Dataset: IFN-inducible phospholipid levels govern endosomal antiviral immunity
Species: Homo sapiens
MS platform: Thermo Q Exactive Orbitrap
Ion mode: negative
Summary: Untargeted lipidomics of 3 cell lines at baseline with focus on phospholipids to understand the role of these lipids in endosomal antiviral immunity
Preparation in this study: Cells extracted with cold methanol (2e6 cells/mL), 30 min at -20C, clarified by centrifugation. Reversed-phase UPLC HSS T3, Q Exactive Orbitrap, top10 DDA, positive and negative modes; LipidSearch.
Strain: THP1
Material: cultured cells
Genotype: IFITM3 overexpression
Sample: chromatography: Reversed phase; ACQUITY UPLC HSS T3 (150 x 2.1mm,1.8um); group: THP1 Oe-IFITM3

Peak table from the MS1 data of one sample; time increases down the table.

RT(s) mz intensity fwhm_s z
429 433.2379 3.0e4 20 -
429 299.1600 4.9e3 34 -
429 311.1365 4.3e3 15 -
430 431.2279 9.5e3 15 -
430 406.1898 7.9e3 4 -
431 583.3544 4.9e3 7 -
431 210.0668 4.5e3 11 -
431 266.1525 4.5e3 20 -
432 434.2413 9.8e3 9 -
432 403.1295 5.0e3 33 -
432 353.2172 4.1e4 7 1
432 631.4089 6.7e3 10 -
433 226.1455 4.5e3 5 -
433 510.3221 6.6e3 7 -
433 289.9469 5.2e3 39 -
434 160.0724 5.4e3 25 -
434 379.2807 4.7e3 32 -
435 526.2964 2.2e4 4 1
435 327.2555 1.4e4 6 -
435 524.3374 7.1e3 11 -
435 507.1499 4.3e3 4 -
435 255.0888 5.5e3 30 -
436 685.1899 9.2e3 4 1
436 381.2485 7.8e3 4 -
436 416.0238 4.9e3 11 -
436 150.0667 1.7e4 3 -
436 192.1144 4.6e3 23 -
437 585.3673 1.6e4 6 1
437 571.3514 1.1e4 7 1
437 342.1304 4.5e3 4 -
438 599.3230 1.3e4 3 -
439 471.3348 8.7e3 5 -
439 211.0636 4.5e3 67 -
440 443.3035 1.3e4 10 -
441 187.0976 3.2e4 6 -
441 311.2029 7.0e3 3 -
441 448.1396 4.6e3 9 -
441 228.1692 4.4e3 17 -
442 395.2489 4.8e4 4 1
442 540.3332 3.0e4 5 1
442 554.3488 2.7e4 5 1
442 599.3825 8.0e3 7 -
442 283.1717 6.9e3 7 -
442 444.3067 4.5e3 6 -
443 299.2030 8.6e4 6 1
443 489.2799 4.6e4 3 1
443 311.1366 4.7e3 51 -
444 664.4230 2.3e4 6 1
444 160.0724 4.4e3 21 -
445 299.2605 3.4e4 19 1
445 223.0205 6.2e3 147 -
446 173.0817 2.4e4 5 -
446 325.3128 4.9e3 37 -
446 270.0889 4.6e3 5 -
447 422.2699 6.3e3 10 -
447 458.3512 5.2e3 7 -
448 311.1516 5.0e3 9 -
448 444.3351 7.8e3 4 -
449 311.2607 6.8e3 23 -
449 1281.0047 5.0e3 8 -
449 439.2754 3.2e4 5 1
449 255.2477 6.3e3 37 -
449 209.1550 5.4e3 52 -
450 457.3671 3.1e4 5 1
450 443.3511 2.7e4 5 1
452 216.1246 5.1e3 27 -
452 225.1251 4.4e3 8 -
453 511.3062 1.3e4 3 -
453 681.3258 6.2e3 4 -
453 205.9283 4.3e3 23 -
453 435.2983 8.5e4 4 1
453 421.2827 5.1e4 4 1
453 483.3019 2.2e4 4 1
453 443.3035 2.1e4 6 1
453 452.2803 1.2e4 4 -
453 637.3265 5.5e3 26 -
453 375.2766 5.0e3 3 -
454 502.2964 9.6e3 4 -
454 595.1590 6.8e3 3 -
454 352.9796 4.8e3 26 -
454 1165.9911 4.5e3 13 -
454 438.2728 4.5e3 5 -
454 585.3674 3.7e4 5 1
454 195.1392 4.8e3 45 -
454 295.1388 4.6e3 15 -
455 187.0976 2.3e4 8 -
456 527.3282 1.4e4 3 -
456 264.1617 9.8e3 18 -
456 599.3825 9.8e3 9 -
456 172.1058 9.4e3 10 -
456 390.2703 6.8e3 3 -
456 546.2835 5.2e3 11 -
456 524.3018 8.7e4 9 1
456 571.3543 1.3e4 5 -
456 242.8736 5.0e3 7 -
456 613.3983 4.9e3 7 -
457 369.3026 1.4e4 5 -
457 497.2965 6.4e3 3 -
457 232.0622 4.7e3 13 -
457 216.0135 4.6e3 5 -
